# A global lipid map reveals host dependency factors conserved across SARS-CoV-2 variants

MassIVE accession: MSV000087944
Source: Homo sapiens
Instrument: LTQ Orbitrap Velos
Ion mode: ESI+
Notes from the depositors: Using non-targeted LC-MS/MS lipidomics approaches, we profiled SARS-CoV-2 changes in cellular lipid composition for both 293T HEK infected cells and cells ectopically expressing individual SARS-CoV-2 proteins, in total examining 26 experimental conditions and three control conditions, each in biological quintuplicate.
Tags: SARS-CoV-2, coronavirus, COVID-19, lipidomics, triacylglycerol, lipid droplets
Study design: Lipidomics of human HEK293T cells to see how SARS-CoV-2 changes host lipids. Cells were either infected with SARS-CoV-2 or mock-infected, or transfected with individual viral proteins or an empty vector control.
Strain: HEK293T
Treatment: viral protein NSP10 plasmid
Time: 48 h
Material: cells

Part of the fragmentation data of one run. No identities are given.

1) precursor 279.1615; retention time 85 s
261.2904 32 | 237.1861 16 | 205.1651 100 | 195.1841 8 | 189.1987 7 | 163.1908 7 | 149.0893 10 | 135.1652 12 | 125.1578 7 | 83.0450 10

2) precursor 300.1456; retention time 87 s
283.2607 51 | 282.3183 100 | 255.3129 8 | 240.9255 17 | 240.2178 16 | 226.1656 12 | 223.1067 18 | 136.8911 15

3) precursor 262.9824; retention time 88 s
217.1853 42 | 169.2046 16 | 151.0876 14 | 149.1599 9 | 123.0832 10 | 104.9971 100

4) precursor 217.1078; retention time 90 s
199.2042 74 | 173.1495 59 | 159.1843 8 | 158.0839 9 | 155.1590 100 | 111.1005 12

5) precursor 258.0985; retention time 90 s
258.0970 100 | 242.0923 2 | 151.9312 2

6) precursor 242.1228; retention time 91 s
225.2041 100 | 200.1864 6 | 196.1244 14 | 183.1074 9 | 182.1046 9 | 127.0776 8

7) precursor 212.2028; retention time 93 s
195.2481 100 | 170.0074 28 | 155.2048 47 | 152.1690 92 | 149.9975 14 | 138.0457 11 | 69.1014 8

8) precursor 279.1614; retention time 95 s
261.2369 45 | 225.2742 10 | 220.8716 8 | 209.2372 11 | 205.1321 100 | 185.1953 7 | 181.1358 12 | 177.2070 13 | 159.1657 8 | 149.1226 38

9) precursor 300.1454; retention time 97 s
282.2079 100 | 244.2850 22 | 239.1099 7 | 227.1888 5 | 142.0214 4 | 88.1221 8

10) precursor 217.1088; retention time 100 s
199.2256 100 | 176.0831 23 | 173.0885 55 | 157.9751 7 | 155.0858 78 | 130.0753 6 | 85.0779 6

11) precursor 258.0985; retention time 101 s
258.0967 100 | 133.0938 2 | 127.1331 2

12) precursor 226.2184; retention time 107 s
209.1879 74 | 208.2477 100 | 168.1251 13 | 162.0293 7 | 144.9711 17 | 141.1833 69 | 136.1530 66 | 135.1613 25

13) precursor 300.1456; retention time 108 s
283.2637 57 | 282.2933 34 | 268.2681 100 | 240.0747 26 | 222.2828 8 | 220.1054 8 | 206.8404 14 | 200.2003 26 | 169.2091 14 | 129.1008 14

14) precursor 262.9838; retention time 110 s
222.0055 28 | 219.1023 64 | 205.1808 45 | 203.1678 13 | 201.7766 44 | 191.0974 47 | 178.1697 12 | 149.1633 23 | 105.0361 100 | 81.1108 20

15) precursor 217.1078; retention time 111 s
199.0988 78 | 175.9344 20 | 172.9927 100 | 158.1292 16 | 155.0262 58 | 143.0714 7 | 129.0749 5

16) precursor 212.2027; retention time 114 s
193.9977 79 | 179.1961 50 | 170.1005 28 | 155.0151 7 | 152.0869 17 | 141.0792 48 | 139.1210 29 | 123.1539 51 | 119.1328 100 | 58.0234 18

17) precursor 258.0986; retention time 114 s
258.0967 100 | 241.9886 2 | 232.0011 2 | 223.2329 2 | 133.9695 2 | 98.9156 2

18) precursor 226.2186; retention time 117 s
208.2397 89 | 193.1834 25 | 182.2166 5 | 156.1573 17 | 150.1897 100 | 148.1508 8 | 145.0420 17 | 108.0700 5

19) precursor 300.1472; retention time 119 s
283.2963 16 | 271.1985 6 | 268.3378 100 | 265.2111 18 | 258.2868 10 | 246.1647 6 | 242.0356 9 | 240.0515 9 | 186.1827 8 | 137.1447 19

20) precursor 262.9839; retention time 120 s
246.3057 65 | 223.2037 42 | 193.1795 7 | 180.9978 20 | 175.2010 36 | 151.1305 11 | 145.0362 14 | 105.0941 100

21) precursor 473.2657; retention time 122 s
456.3376 66 | 455.3950 94 | 413.1048 100 | 391.0956 37 | 389.8697 41 | 374.3181 31 | 357.3839 53 | 244.0966 29 | 237.2718 50 | 136.9791 28

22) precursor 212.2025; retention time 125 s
195.0074 33 | 179.1419 25 | 153.0341 52 | 152.1921 100 | 141.1807 52 | 136.0423 9

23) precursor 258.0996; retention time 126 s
258.0966 100 | 249.0590 2 | 90.0451 2

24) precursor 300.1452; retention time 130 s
283.2159 100 | 281.7125 17 | 269.3111 17 | 257.0866 12 | 256.1401 16 | 241.0295 7 | 197.0965 11 | 162.2072 10 | 141.0573 15 | 120.9871 10

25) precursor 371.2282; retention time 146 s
362.8210 26 | 362.2081 86 | 353.3373 36 | 327.2531 30 | 283.2035 35 | 259.0833 44 | 221.1518 25 | 177.0988 100 | 133.1146 96 | 89.0789 53

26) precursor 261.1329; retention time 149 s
243.2508 100 | 200.1999 8 | 172.9361 27 | 164.0218 17 | 137.1627 6 | 133.1173 6 | 104.9042 5

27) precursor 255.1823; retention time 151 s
237.2153 84 | 223.2230 29 | 209.2191 7 | 196.2440 26 | 194.2049 27 | 187.0451 100 | 181.0872 11 | 179.0986 10 | 173.0586 41 | 155.1593 78

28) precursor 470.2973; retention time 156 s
461.2623 11 | 459.3053 6 | 453.2955 100 | 452.2661 18 | 435.3653 13 | 333.2373 94 | 293.2137 9 | 275.0838 9 | 161.0712 72 | 103.0031 21

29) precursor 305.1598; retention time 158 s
296.2069 12 | 287.2343 100 | 286.2653 24 | 263.0947 16 | 248.2198 14 | 243.0665 6 | 223.0231 9 | 193.0816 10 | 128.9927 13 | 124.0628 12

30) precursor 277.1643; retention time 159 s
260.2577 17 | 248.0865 24 | 245.0925 24 | 241.2773 26 | 235.1965 55 | 221.1849 71 | 218.1890 21 | 203.1515 100 | 178.1707 28 | 151.1736 19

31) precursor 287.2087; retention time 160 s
269.3350 21 | 259.2899 8 | 255.3018 100 | 205.2145 6 | 187.0939 16 | 177.1564 4 | 155.1773 31 | 116.0171 5

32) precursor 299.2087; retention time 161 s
282.2175 4 | 281.3059 9 | 267.1898 8 | 256.2925 13 | 255.2581 5 | 210.1847 5 | 198.1455 100 | 155.0817 16

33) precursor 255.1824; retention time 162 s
199.0292 5 | 187.0611 100 | 173.0784 47 | 155.0301 4 | 105.0444 5

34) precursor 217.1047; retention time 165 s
199.0780 88 | 186.1800 11 | 185.1955 10 | 173.2002 100 | 158.1127 32 | 155.0864 68 | 111.1208 11 | 87.0457 6

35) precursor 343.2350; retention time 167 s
282.2110 16 | 201.1341 100 | 199.0974 14

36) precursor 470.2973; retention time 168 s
453.2827 100 | 452.4467 12 | 451.2490 6 | 333.1905 90 | 293.1632 9 | 275.0576 9 | 161.0080 60 | 103.0174 22

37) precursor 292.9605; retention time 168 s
275.2799 8 | 274.1030 11 | 258.2729 7 | 249.1765 7 | 247.2596 5 | 237.1503 17 | 231.0477 7 | 193.1649 5 | 128.8622 100 | 109.0881 6

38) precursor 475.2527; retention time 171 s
467.5284 8 | 458.4139 31 | 457.2719 46 | 431.1597 24 | 393.1097 100 | 363.2937 8 | 361.0409 13 | 343.6710 12 | 315.2708 8 | 281.2930 11

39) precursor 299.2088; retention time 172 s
281.8608 7 | 280.9740 43 | 267.3234 9 | 225.2455 17 | 217.0697 7 | 198.2211 100 | 196.1682 9 | 158.9782 5 | 155.1441 20 | 136.0923 6

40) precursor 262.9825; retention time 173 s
246.0169 27 | 244.7783 20 | 231.2720 14 | 204.1491 14 | 203.0245 12 | 199.0658 11 | 181.0270 46 | 141.1688 4 | 121.0598 8 | 105.0551 100

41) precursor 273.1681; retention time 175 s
256.1027 43 | 255.2059 100 | 246.1555 21 | 212.2227 14 | 191.0891 11 | 185.1790 13 | 128.0918 34 | 90.0798 5

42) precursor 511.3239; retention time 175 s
494.2715 94 | 493.3767 100 | 472.4284 20 | 467.3276 35 | 453.2904 96 | 451.0934 28 | 435.3748 20 | 429.0650 18 | 421.1902 19 | 409.3078 22

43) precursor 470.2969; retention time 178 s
453.1760 88 | 333.1750 100 | 293.1185 12 | 275.0525 9 | 161.0534 66 | 103.0082 25

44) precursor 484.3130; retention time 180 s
467.1959 83 | 347.1971 100 | 307.1018 12 | 289.1467 9 | 179.0892 6 | 161.0495 16 | 103.0258 10

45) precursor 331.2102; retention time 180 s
331.2097 100 | 283.3255 2 | 263.1394 2 | 225.8602 2 | 199.1434 7 | 197.9764 2 | 187.1441 4 | 185.1289 19 | 104.9923 3 | 98.9839 6

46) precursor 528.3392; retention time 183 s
511.1803 44 | 391.2616 33 | 333.2311 100 | 219.0649 39 | 161.0659 48 | 103.0720 13

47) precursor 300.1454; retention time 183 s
283.1837 100 | 282.2984 69 | 269.2984 21 | 254.2574 28 | 226.2872 9 | 201.1906 10 | 198.2319 24 | 184.0972 15 | 124.0606 12 | 81.0777 15

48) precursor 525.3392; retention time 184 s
508.3184 79 | 507.3167 47 | 506.5869 100 | 498.7729 70 | 463.3056 49 | 453.8401 87 | 385.0289 41 | 366.3433 58 | 360.9421 60 | 271.2776 42

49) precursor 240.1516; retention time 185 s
206.2462 39 | 194.1370 100 | 182.2034 75 | 181.1479 22 | 166.1819 34 | 164.1821 63 | 155.1016 62 | 140.1843 52 | 95.1105 40 | 80.9401 68

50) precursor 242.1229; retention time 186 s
225.2733 100 | 208.0011 10 | 201.2357 23 | 167.1264 10 | 142.0941 17 | 119.1558 5 | 99.1091 12

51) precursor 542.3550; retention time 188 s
525.3193 31 | 524.6470 12 | 405.2069 30 | 347.1846 100 | 289.1397 7 | 219.1414 13 | 161.0974 20 | 103.0276 6

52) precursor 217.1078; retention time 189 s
199.0413 75 | 175.1659 13 | 173.0628 56 | 157.9503 13 | 155.1888 100 | 143.1867 9 | 142.1690 29 | 129.1243 52 | 111.0870 31 | 97.0962 26

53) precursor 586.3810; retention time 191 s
569.5511 21 | 568.8235 8 | 528.4442 5 | 489.1010 6 | 449.3268 18 | 391.2521 100 | 333.1550 43 | 277.1951 8 | 219.1326 35 | 161.1257 47

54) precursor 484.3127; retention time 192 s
467.2188 100 | 425.0022 21 | 402.9991 21 | 399.0873 31 | 347.2773 72 | 340.3681 26 | 333.2746 72 | 175.2195 35 | 161.1945 31 | 117.1492 16

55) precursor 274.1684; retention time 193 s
257.2058 64 | 256.2676 33 | 213.2143 14 | 206.2577 14 | 188.9731 14 | 173.0060 17 | 172.0948 100 | 116.0234 5 | 100.0089 40 | 59.9264 17

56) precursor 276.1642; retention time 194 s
257.2619 13 | 241.1043 8 | 234.2935 15 | 218.2036 100 | 213.1878 11 | 207.1349 5 | 173.0728 8 | 172.1346 14 | 171.1624 27 | 155.1878 10

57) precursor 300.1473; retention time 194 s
283.2606 61 | 282.1162 43 | 272.3363 47 | 268.2611 45 | 257.1640 27 | 254.2401 100 | 238.2644 34 | 227.1877 14 | 198.1153 21 | 182.0444 14

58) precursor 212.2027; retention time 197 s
195.1756 100 | 194.2320 21 | 177.1644 6 | 152.0409 55 | 140.1616 8 | 126.1051 20 | 122.1203 10 | 59.0551 16 | 58.0040 9

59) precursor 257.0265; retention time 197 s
230.0136 76 | 172.9558 100

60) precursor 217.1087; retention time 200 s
199.1381 99 | 173.1217 96 | 159.0518 4 | 158.0544 24 | 155.0910 100 | 111.0698 49 | 83.1094 11

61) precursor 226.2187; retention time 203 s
209.1632 29 | 208.1313 100 | 194.1729 50 | 192.1736 22 | 166.0866 12 | 158.1785 18 | 148.0904 12 | 138.1662 13 | 136.1490 16 | 108.0490 11

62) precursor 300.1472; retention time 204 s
284.1482 8 | 283.1860 100 | 281.6944 35 | 273.3262 7 | 259.7993 10 | 254.2496 21 | 242.0376 16 | 228.1365 33 | 206.1853 15 | 141.1724 9

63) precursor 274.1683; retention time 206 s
257.2171 100 | 256.2035 47 | 237.9178 18 | 218.2341 18 | 216.1295 18 | 215.0505 6 | 128.0966 6

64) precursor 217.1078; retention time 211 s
199.2310 100 | 173.0672 93 | 155.0697 62 | 129.1663 13 | 111.1485 14

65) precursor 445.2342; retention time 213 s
436.7669 12 | 429.0894 100 | 427.2690 15 | 413.3718 5 | 387.2600 7 | 385.1186 21 | 362.9648 33 | 361.0269 7 | 347.3274 6 | 341.1759 7

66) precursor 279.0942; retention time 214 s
261.2541 34 | 223.2200 22 | 221.1753 31 | 219.1459 19 | 205.1441 100 | 195.1391 86 | 173.1938 19 | 148.9748 44 | 133.1673 55 | 89.1121 37

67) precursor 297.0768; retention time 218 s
297.0767 8 | 236.2010 19 | 100.0758 100

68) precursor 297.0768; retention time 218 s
279.1838 23 | 236.2330 100 | 100.0836 95

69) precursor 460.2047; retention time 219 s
443.4048 11 | 442.2952 22 | 375.1877 18 | 340.1621 8 | 313.2408 5 | 312.1291 100 | 201.1661 6

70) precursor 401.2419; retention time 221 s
392.8379 13 | 384.1336 5 | 383.2138 17 | 345.2946 11 | 343.2287 100 | 340.3886 12 | 319.1250 5 | 316.0683 7 | 276.2255 8 | 128.1077 5

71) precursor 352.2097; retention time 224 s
335.2435 47 | 334.3006 100 | 316.0537 46 | 291.0700 28 | 272.3347 16 | 264.3235 36 | 254.1468 27 | 246.0280 37 | 210.0696 24 | 142.8878 23

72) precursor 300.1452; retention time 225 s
283.2239 100 | 282.2100 90 | 281.2814 80 | 268.2958 45 | 254.9887 10 | 254.1873 55 | 240.1843 17 | 199.1473 15 | 168.1120 10 | 151.8752 10

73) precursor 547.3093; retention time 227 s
530.4268 87 | 529.3010 11 | 528.5696 4 | 489.0579 10 | 465.0932 7 | 460.2044 100

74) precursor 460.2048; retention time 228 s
451.4289 5 | 443.2990 11 | 442.2257 18 | 375.2011 22 | 340.0349 7 | 312.0897 100

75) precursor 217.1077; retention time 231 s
173.1913 100 | 158.0263 6 | 155.1719 27 | 133.1646 6 | 128.0416 7 | 111.1528 31

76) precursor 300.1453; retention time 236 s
283.1446 24 | 282.1238 100 | 269.0199 15 | 268.3183 85 | 264.2016 16 | 259.0925 13 | 257.2147 18 | 254.3053 41 | 238.2303 32 | 72.0440 15

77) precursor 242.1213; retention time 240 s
225.1592 100 | 224.2161 54 | 214.1538 4 | 207.0313 6 | 184.0592 23 | 182.0371 7 | 156.0493 5 | 142.1529 7 | 110.0047 9 | 102.1393 15

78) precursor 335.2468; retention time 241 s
335.2473 26 | 299.2704 9 | 274.1936 100 | 238.2170 98

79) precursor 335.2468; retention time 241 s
317.3358 7 | 299.2739 25 | 274.2242 100 | 238.2171 19

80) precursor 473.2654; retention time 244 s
468.1219 14 | 415.9541 45 | 415.2436 86 | 413.1822 42 | 410.9370 17 | 391.0272 68 | 360.2593 14 | 357.2504 100 | 355.2893 32 | 279.2874 15

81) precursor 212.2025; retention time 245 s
195.1980 100 | 194.1317 59 | 184.1713 11 | 180.1852 21 | 142.1675 8 | 138.0850 17 | 137.1622 14 | 136.1783 65 | 122.9244 13 | 100.1052 46

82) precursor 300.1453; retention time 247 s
283.2380 100 | 281.3493 9 | 264.3254 22 | 255.0355 5 | 242.2409 17 | 238.2422 66 | 217.2654 7 | 180.0266 9 | 167.1465 8

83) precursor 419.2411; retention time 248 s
402.3304 81 | 401.2196 100 | 378.1196 44 | 361.0776 29 | 337.1141 34 | 327.2014 28 | 275.2267 77 | 149.1239 62 | 127.1192 77 | 85.0046 40

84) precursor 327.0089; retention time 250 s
309.2144 20 | 308.2272 13 | 299.2715 12 | 298.3695 10 | 297.2173 6 | 291.1872 4 | 284.2336 9 | 282.1678 6 | 250.9883 100 | 160.1695 7

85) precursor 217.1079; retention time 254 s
199.1421 54 | 175.1564 12 | 173.1769 100 | 157.9044 10 | 155.0972 45 | 143.0094 8 | 129.9999 7 | 129.0973 13 | 110.9873 7

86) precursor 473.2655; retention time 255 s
464.7870 17 | 455.3457 13 | 435.2041 17 | 416.2597 15 | 415.1130 97 | 408.7117 15 | 391.0410 17 | 385.3534 14 | 357.2359 100 | 309.0485 11

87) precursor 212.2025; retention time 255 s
194.1351 42 | 180.1148 8 | 156.1966 44 | 153.1899 25 | 136.1701 100 | 127.0934 6 | 126.1692 5

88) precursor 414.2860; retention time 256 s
405.3844 25 | 398.0074 8 | 397.2845 100 | 396.3725 17 | 395.2928 11 | 357.1814 28 | 338.8036 10 | 324.3492 9 | 302.2915 14 | 285.1686 12

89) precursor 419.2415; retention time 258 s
402.2457 49 | 401.3469 26 | 400.6561 20 | 378.1194 24 | 359.2048 21 | 337.0710 15 | 293.1460 53 | 275.1840 100 | 149.1489 35 | 85.1123 30

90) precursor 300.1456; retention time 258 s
300.1450 100 | 282.2435 1 | 268.2634 2 | 264.9628 1 | 246.9918 1 | 225.0407 1 | 199.7666 1 | 148.0073 1 | 109.9942 1

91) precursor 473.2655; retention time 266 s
456.4324 64 | 455.6737 100 | 449.4966 25 | 415.2505 26 | 413.1389 29 | 391.7461 21 | 391.0399 17 | 357.2635 46 | 355.2482 26 | 267.1328 18

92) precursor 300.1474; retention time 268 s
300.1450 100 | 271.8984 1 | 268.2651 1 | 222.1750 1 | 212.1058 1 | 158.9421 1 | 143.9147 1 | 125.9705 1 | 94.1132 1

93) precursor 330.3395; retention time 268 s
330.3375 100 | 304.9931 1 | 145.1040 1 | 115.8870 1 | 100.0757 1

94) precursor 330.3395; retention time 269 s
313.3079 65 | 295.0403 17 | 289.1468 13 | 285.2458 51 | 269.2555 100 | 268.2790 19 | 257.1248 28 | 254.0174 16 | 186.0725 16 | 119.0284 23

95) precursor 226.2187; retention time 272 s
209.1022 43 | 208.2463 75 | 207.1345 26 | 167.0703 100 | 155.1931 42 | 154.1790 8 | 140.1733 18 | 138.1676 20 | 136.0859 13 | 72.1053 58

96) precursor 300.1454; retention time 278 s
300.1453 100 | 271.9487 1 | 268.2635 1 | 238.2177 1 | 202.8075 1 | 155.0048 1

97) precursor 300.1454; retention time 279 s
283.2035 100 | 282.3210 48 | 254.2144 19 | 239.2860 70 | 212.1052 7 | 167.1266 7 | 129.0991 7 | 112.0274 12 | 99.9623 12 | 90.0909 18

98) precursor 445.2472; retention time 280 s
429.1363 100 | 428.2993 30 | 427.1450 24 | 404.2005 10 | 401.0367 15 | 387.1610 11 | 363.0764 43 | 344.2660 11 | 343.1533 10 | 151.1942 12

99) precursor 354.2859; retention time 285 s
337.2307 11 | 175.0412 39 | 103.0195 100

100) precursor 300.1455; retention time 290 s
300.1451 100 | 268.2635 2 | 240.0016 1 | 225.9055 1 | 151.8093 1 | 98.9751 1

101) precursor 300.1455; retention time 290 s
283.2188 53 | 282.3050 100 | 256.2444 13 | 254.2926 6 | 239.2976 30 | 238.2743 64 | 229.1980 6 | 186.0971 6 | 90.0680 6 | 72.0679 10

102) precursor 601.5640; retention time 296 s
584.5453 34 | 557.2644 8 | 541.3245 9 | 519.2113 17 | 516.3431 13 | 439.1534 11 | 416.3723 8 | 359.9562 8 | 357.2193 9 | 301.3012 100

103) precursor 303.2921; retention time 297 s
303.2914 43 | 242.2393 100 | 241.2361 31 | 240.2326 14

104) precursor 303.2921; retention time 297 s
242.2397 100 | 241.2356 77 | 240.2175 20

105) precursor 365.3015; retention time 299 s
347.3374 100 | 307.1086 16 | 291.2974 24 | 248.3050 15 | 191.1874 17 | 173.2063 24 | 161.0931 22 | 135.1650 21 | 115.0233 12 | 81.0251 15

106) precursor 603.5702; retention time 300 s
586.5462 67 | 585.4971 100 | 562.2117 38 | 561.4031 47 | 545.1185 34 | 533.5502 39 | 524.9113 69 | 501.7317 38 | 339.3520 39 | 221.2011 30

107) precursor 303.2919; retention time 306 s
303.2906 19 | 242.2393 100 | 241.2362 31 | 240.2331 17

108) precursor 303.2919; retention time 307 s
242.2685 100 | 241.2779 80 | 240.2636 22

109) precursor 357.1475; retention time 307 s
357.1476 100 | 329.3581 1 | 326.9130 1 | 242.2754 1 | 240.2172 1 | 198.7657 1 | 154.0288 1 | 130.8315 1 | 117.0174 1 | 99.9156 1

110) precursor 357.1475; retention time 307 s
348.8470 21 | 338.7490 51 | 325.2729 25 | 313.1367 38 | 283.3542 100 | 265.2747 95 | 255.2714 17 | 245.1457 17 | 228.1501 32 | 205.1596 14

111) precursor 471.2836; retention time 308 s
454.3473 100 | 453.3735 25 | 439.4850 24 | 413.2743 66 | 412.1528 37 | 411.3476 44 | 397.0862 29 | 357.3046 59 | 341.3239 21 | 208.1986 29

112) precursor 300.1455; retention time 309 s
300.1451 100 | 282.2461 1 | 240.1372 1 | 213.1219 1 | 179.0172 1 | 149.9025 1 | 131.9447 1 | 112.0807 1 | 90.0551 3

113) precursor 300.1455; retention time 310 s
283.3030 35 | 282.3243 100 | 272.1669 8 | 243.2646 4 | 226.2260 7 | 199.1503 39 | 193.1526 6 | 181.2178 7 | 102.1018 7 | 90.0569 44

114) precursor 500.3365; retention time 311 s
489.0466 10 | 483.4080 59 | 482.5537 21 | 468.4650 12 | 441.1985 15 | 415.2068 52 | 413.4088 28 | 359.2119 12 | 358.1954 61 | 357.0898 100

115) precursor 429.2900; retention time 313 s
411.3792 26 | 388.1343 10 | 372.0651 8 | 371.2370 100 | 369.1107 16 | 368.3593 12 | 346.9743 11 | 340.9610 17 | 319.0519 15 | 117.0937 76

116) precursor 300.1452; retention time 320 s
300.1451 100 | 268.2663 1 | 251.0137 1 | 240.1230 1 | 225.2652 1 | 225.0477 1 | 207.9608 1 | 139.1038 1

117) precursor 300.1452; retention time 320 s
283.3142 65 | 282.3341 100 | 269.2889 24 | 255.8011 18 | 254.0937 37 | 240.7572 24 | 211.1575 13 | 199.1796 26 | 195.1655 20 | 188.1849 35

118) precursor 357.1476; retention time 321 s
357.1479 100 | 308.9734 1 | 292.3601 1 | 265.2485 1 | 247.2411 1 | 167.8121 1 | 145.9360 1 | 129.1243 1 | 102.9163 1
